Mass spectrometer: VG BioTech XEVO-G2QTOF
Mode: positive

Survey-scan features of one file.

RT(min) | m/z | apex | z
12.75 | 114.091 | 1.1e2 | -
12.76 | 98.512 | 1.7e2 | -
12.78 | 130.050 | 3.7e2 | -
12.78 | 188.978 | 3.5e2 | -
12.78 | 187.975 | 1.4e2 | -
12.78 | 88.509 | 1.2e2 | -
12.78 | 185.970 | 1.1e2 | -
12.82 | 91.009 | 3.2e2 | -
12.82 | 284.913 | 3.1e2 | -
12.82 | 154.986 | 2.6e2 | -
12.82 | 201.974 | 2.1e2 | -
12.82 | 153.958 | 1.8e2 | -
12.82 | 181.994 | 1.7e2 | -
12.83 | 99.510 | 3.4e2 | -
12.83 | 132.530 | 2.9e2 | -
12.83 | 137.962 | 2.6e2 | -
12.83 | 113.519 | 2.0e2 | -
12.83 | 313.905 | 1.2e2 | -
12.84 | 285.911 | 1.1e2 | -
12.85 | 109.522 | 2.8e2 | -
12.85 | 163.042 | 2.6e2 | -
12.85 | 158.983 | 2.5e2 | -
12.86 | 158.003 | 1.7e2 | -
12.86 | 193.007 | 1.6e2 | -
12.86 | 166.954 | 1.4e2 | -
12.86 | 180.000 | 1.9e2 | -
12.86 | 130.005 | 1.6e2 | -
12.86 | 200.972 | 1.2e2 | -
12.87 | 158.007 | 1.7e2 | -
12.87 | 124.955 | 1.4e2 | -
12.87 | 252.461 | 1.1e2 | -
12.87 | 160.094 | 1.0e2 | -
12.88 | 125.963 | 1.9e2 | -
12.88 | 330.894 | 1.6e2 | -
12.88 | 139.965 | 1.4e2 | -
12.88 | 151.980 | 1.4e2 | -
12.88 | 108.960 | 1.2e2 | -
12.89 | 149.990 | 3.1e2 | -
12.89 | 183.961 | 1.3e2 | -
12.89 | 169.992 | 1.2e2 | -
12.89 | 176.953 | 2.3e2 | -
12.90 | 154.985 | 2.9e2 | -
12.90 | 224.988 | 2.5e2 | -
12.90 | 285.914 | 2.2e2 | -
12.91 | 242.981 | 1.4e2 | -
12.91 | 353.839 | 1.3e2 | -
12.91 | 196.994 | 1.2e2 | -
12.91 | 255.924 | 1.1e2 | -
12.91 | 154.992 | 3.5e2 | -
12.91 | 199.974 | 2.0e2 | -
12.91 | 201.976 | 1.8e2 | -
12.91 | 249.911 | 2.4e2 | -
12.91 | 356.838 | 2.0e2 | -
12.91 | 258.884 | 1.7e2 | -
12.92 | 195.995 | 3.8e2 | -
12.92 | 160.983 | 2.9e2 | -
12.92 | 355.841 | 1.6e2 | -
12.92 | 258.912 | 1.6e2 | -
12.92 | 188.960 | 1.5e2 | -
12.92 | 286.908 | 1.4e2 | -
12.92 | 238.940 | 1.3e2 | -
12.92 | 149.931 | 1.2e2 | -
12.92 | 178.987 | 1.1e2 | -
12.92 | 127.970 | 1.1e2 | -
12.92 | 280.914 | 1.7e2 | -
12.92 | 243.881 | 1.5e2 | -
12.92 | 169.001 | 1.3e2 | -
12.92 | 137.962 | 1.1e2 | -
12.92 | 139.467 | 1.0e2 | -
12.93 | 239.890 | 1.9e2 | -
12.93 | 124.958 | 1.4e2 | -
12.93 | 213.894 | 1.4e2 | -
12.93 | 284.895 | 1.2e2 | -
12.93 | 146.978 | 1.2e2 | -
12.93 | 249.920 | 1.0e2 | -
12.93 | 144.981 | 2.7e2 | -
12.93 | 166.983 | 1.8e2 | -
12.93 | 190.956 | 1.8e2 | -
12.93 | 139.990 | 1.7e2 | -
12.93 | 213.889 | 1.5e2 | -
12.93 | 159.985 | 1.4e2 | -
12.96 | 126.973 | 4.0e2 | -
12.96 | 186.951 | 2.4e2 | -
12.97 | 109.022 | 3.4e2 | -
12.97 | 186.977 | 3.4e2 | -
12.97 | 178.989 | 2.0e2 | -
12.97 | 140.952 | 1.9e2 | -
12.97 | 157.998 | 1.5e2 | -
12.98 | 147.969 | 1.5e2 | -
12.98 | 108.960 | 1.1e2 | -
12.98 | 158.002 | 2.0e2 | -
12.98 | 181.986 | 1.6e2 | -
12.98 | 127.973 | 1.5e2 | -
12.98 | 152.995 | 1.4e2 | -
12.98 | 90.004 | 1.2e2 | -
12.99 | 102.033 | 1.7e2 | -
12.99 | 155.968 | 1.1e2 | -
13.01 | 154.967 | 3.5e2 | -
13.01 | 165.985 | 3.0e2 | -
13.01 | 137.989 | 1.3e2 | -
